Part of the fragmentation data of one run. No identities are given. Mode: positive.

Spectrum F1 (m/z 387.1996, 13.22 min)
mz;rel_int
387.1983;100
385.2497;33
384.7917;3
365.3895;4
341.1984;17
339.3293;4
290.8845;4
286.8546;4
238.9107;5
218.9174;10
216.9208;8
190.8981;4
163.9058;4
158.9593;4
140.0650;3
90.9733;6
80.9485;10
80.9368;4

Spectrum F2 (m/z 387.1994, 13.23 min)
mz;rel_int
387.1982;100
385.2584;53
347.0804;5
341.1956;11
339.3414;5
301.0128;4
228.9998;5
226.9461;5
223.8933;6
218.9144;10
217.0579;4
216.9227;6
182.8953;4
177.0022;6
176.0374;4
135.0034;10
90.9757;7
80.9477;17

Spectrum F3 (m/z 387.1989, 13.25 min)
mz;rel_int
387.2016;100
385.6662;3
385.2598;68
319.2285;4
316.9572;5
252.9704;3
216.9269;10
213.0020;4
184.8975;4
173.0475;3
170.8640;4
162.9965;4
161.0206;3
134.0047;3
132.9890;8
90.9726;4
82.9470;6
80.9475;20

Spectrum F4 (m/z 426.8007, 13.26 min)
mz;rel_int
425.2133;34
424.9493;19
384.7712;25
381.2278;27
340.9847;22
298.9203;21
291.1036;19
258.8849;24
256.8225;69
223.0291;40
190.8950;30
187.1054;21
162.9983;30
140.9601;22
134.9957;21
90.9765;100
82.9463;19
80.9494;39

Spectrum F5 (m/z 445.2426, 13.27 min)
mz;rel_int
445.2379;100
443.3369;20
443.3057;17
443.1658;5
399.2327;10
387.2029;6
306.9004;6
278.9904;5
278.8810;6
278.2466;5
256.9539;5
248.9047;6
242.8417;5
226.9546;10
216.9270;11
206.8599;5
90.9738;5
82.9448;8

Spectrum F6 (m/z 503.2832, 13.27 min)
mz;rel_int
503.2816;100
501.3335;12
500.2997;4
458.2732;5
457.2842;14
434.1110;6
432.9980;6
432.9521;5
298.9774;9
288.8382;5
268.9676;10
262.9084;5
220.9226;5
216.9273;10
208.9040;7
173.0204;5
134.9982;4
80.9477;7

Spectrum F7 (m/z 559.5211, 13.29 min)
mz;rel_int
559.5179;100
557.3644;6
522.9448;2
516.3124;3
515.3227;4
396.8458;2
395.0175;3
334.8458;3
264.8387;3
252.8772;3
206.8861;2
198.0228;2
196.8512;2
160.9700;2
132.9799;2
87.0439;3
83.0894;2
80.9465;4

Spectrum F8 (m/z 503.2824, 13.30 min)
mz;rel_int
503.2839;100
501.3271;9
500.9946;6
457.2697;11
400.2319;7
352.9182;7
334.8412;9
323.7165;6
306.8825;9
284.8171;6
278.8131;9
223.0006;6
220.9547;6
218.9214;8
216.9165;6
206.8915;13
135.0019;8
80.9500;15

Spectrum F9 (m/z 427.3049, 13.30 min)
mz;rel_int
427.3005;100
425.2990;19
386.9485;7
359.2334;9
300.9907;6
300.8931;7
288.0082;7
287.9593;7
242.8924;11
233.0714;6
222.9778;7
195.0977;6
190.9162;7
184.8885;12
163.0272;10
140.9041;12
139.0721;6
90.9758;38

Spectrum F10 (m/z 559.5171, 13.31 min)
mz;rel_int
559.5182;100
557.3630;4
556.3668;9
505.2325;3
459.3120;4
420.8918;4
390.0941;3
377.2343;3
343.7743;3
315.8633;3
299.1487;3
284.8115;4
243.1267;3
226.9481;8
196.8675;4
190.9734;3
87.0441;7
80.9478;5

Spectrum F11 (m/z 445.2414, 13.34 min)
mz;rel_int
445.2381;100
443.3340;27
400.2350;5
400.0559;5
399.2326;17
342.1982;5
330.7467;6
320.0023;5
280.9272;5
270.0687;5
226.9488;14
216.9185;9
206.8972;8
172.0909;5
158.9670;4
90.9755;9
82.9456;8
80.9499;14

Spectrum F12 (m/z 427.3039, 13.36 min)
mz;rel_int
427.3030;100
425.2114;6
383.3726;5
358.0061;7
310.8203;5
306.8948;7
304.9992;5
300.7832;6
256.8275;5
245.0453;6
226.9552;12
216.8933;6
190.9055;8
175.0369;5
143.0149;6
107.9632;5
90.9775;6
80.9476;5

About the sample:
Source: Mus musculus
Instrument: Bruker impact HD (Q-TOF)
Time: embryonic day 17.5
Study: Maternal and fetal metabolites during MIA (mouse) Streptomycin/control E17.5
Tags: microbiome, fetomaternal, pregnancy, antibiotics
